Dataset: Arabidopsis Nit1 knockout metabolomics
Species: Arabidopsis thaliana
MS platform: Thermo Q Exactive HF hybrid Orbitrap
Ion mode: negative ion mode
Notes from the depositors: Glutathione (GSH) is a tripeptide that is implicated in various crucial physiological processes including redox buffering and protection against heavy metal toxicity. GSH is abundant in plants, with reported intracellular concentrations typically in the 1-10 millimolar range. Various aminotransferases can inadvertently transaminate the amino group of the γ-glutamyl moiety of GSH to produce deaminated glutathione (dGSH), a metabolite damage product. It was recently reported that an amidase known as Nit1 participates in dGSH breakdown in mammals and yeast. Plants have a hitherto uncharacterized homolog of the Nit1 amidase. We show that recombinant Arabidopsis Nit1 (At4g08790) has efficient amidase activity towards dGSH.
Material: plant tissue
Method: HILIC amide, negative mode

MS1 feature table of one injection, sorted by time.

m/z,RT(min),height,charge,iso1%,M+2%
355.1108,8.54,5.6e5,-,-,-
234.0253,8.54,5.3e5,-,-,-
276.0361,8.54,4.9e5,-,-,-
117.0181,8.54,4.7e5,-,-,-
550.0684,8.54,4.5e5,2,61,-
116.0059,8.54,4.5e5,-,-,-
273.0246,8.54,4.4e5,-,-,-
223.0279,8.54,4.3e5,-,-,-
165.0479,8.54,4.1e5,-,-,-
103.0025,8.54,4.0e5,-,-,-
343.9950,8.54,3.9e5,-,-,-
87.7769,8.54,3.8e5,-,-,-
413.0989,8.54,3.8e5,-,-,-
96.9588,8.54,3.8e5,-,-,-
367.0521,8.54,3.8e5,-,-,-
118.9974,8.54,3.6e5,-,-,-
145.0132,8.54,3.6e5,-,-,-
383.1056,8.54,3.5e5,-,-,-
85.0282,8.54,3.5e5,-,-,-
165.0313,8.54,3.4e5,-,-,-
165.0004,8.54,3.3e5,-,-,-
204.0508,8.54,3.1e5,-,-,-
363.0208,8.54,2.9e5,-,-,-
291.0469,8.54,2.9e5,-,-,-
132.5926,8.54,2.7e5,-,-,-
638.0958,8.54,2.7e5,-,-,-
214.9863,8.54,2.6e5,-,-,-
103.7433,8.54,2.6e5,-,-,-
90.0314,8.54,2.6e5,-,-,-
104.3262,8.54,2.5e5,-,-,-
238.0426,8.54,1.7e6,-,-,-
105.0312,8.54,6.1e5,-,-,-
517.1639,8.54,5.8e5,-,-,-
248.0775,8.54,3.7e5,-,-,-
400.1110,8.54,3.1e5,-,-,-
218.0667,8.54,2.8e5,-,-,-
197.9895,8.55,4.3e5,-,-,-
281.0880,8.55,3.9e5,-,-,-
376.1096,8.55,2.5e5,-,-,-
231.0597,8.56,9.7e5,-,-,-
217.0826,8.56,6.1e5,-,-,-
302.0720,8.56,4.9e5,-,-,-
247.0337,8.56,3.0e5,-,-,-
172.0219,8.56,2.5e5,-,-,-
135.0288,8.57,4.1e6,-,-,-
131.0340,8.57,2.2e6,-,-,-
244.9633,8.57,4.6e5,-,-,-
306.0488,8.57,4.1e5,-,-,-
175.0604,8.57,4.0e5,-,-,-
254.0153,8.57,4.0e5,-,-,-
233.0777,8.57,3.8e5,-,-,-
165.0459,8.57,3.6e5,-,-,-
150.0479,8.57,3.4e5,-,-,-
202.0353,8.57,3.2e5,-,-,-
455.0974,8.57,3.2e5,-,-,-
133.0223,8.57,3.1e5,-,-,-
344.1102,8.57,3.1e5,-,-,-
369.0677,8.57,2.9e5,-,-,-
331.0883,8.57,2.5e5,-,-,-
246.0423,8.57,2.5e5,-,-,-
332.0836,8.57,2.6e6,1,9,-
133.0168,8.57,1.8e6,-,-,-
146.9649,8.57,1.1e6,-,-,-
133.0201,8.57,8.7e5,-,-,-
260.0250,8.57,7.8e5,-,-,-
263.0887,8.57,4.7e5,-,-,-
445.1422,8.57,2.5e5,-,-,-
219.0507,8.58,2.5e5,-,-,-
216.0234,8.59,9.3e5,-,-,-
148.0605,8.60,1.7e6,-,-,-
401.1416,8.60,1.4e6,-,-,-
269.0880,8.60,6.1e5,-,-,-
254.9816,8.60,5.2e5,-,-,-
329.0829,8.60,5.0e5,-,-,-
439.1173,8.60,3.9e5,-,-,-
248.0235,8.60,3.3e5,-,-,-
263.0999,8.60,3.5e6,1,10,-
132.0425,8.60,2.4e6,-,-,-
301.0558,8.60,1.3e6,-,-,-
132.9855,8.60,1.1e6,-,-,-
133.0072,8.60,9.7e5,-,-,-
111.0189,8.60,9.1e5,-,-,-
96.9684,8.60,8.2e5,-,-,-
70.0285,8.60,6.8e5,-,-,-
72.9917,8.60,6.1e5,-,-,-
173.0084,8.60,6.0e5,-,-,-
129.2315,8.60,4.2e5,-,-,-
132.8967,8.60,4.1e5,-,-,-
96.0079,8.60,4.0e5,-,-,-
165.0021,8.60,3.3e5,-,-,-
269.0274,8.60,3.3e5,-,-,-
168.9703,8.60,3.2e5,-,-,-
165.0797,8.60,2.9e5,-,-,-
404.0282,8.60,2.8e5,-,-,-
115.9196,8.60,2.6e5,-,-,-
473.1628,8.61,3.9e6,1,21,-
186.0514,8.61,8.4e5,-,-,-
194.0413,8.61,5.1e5,-,-,-
71.0237,8.61,3.7e5,-,-,-
174.0400,8.61,3.5e5,-,-,-
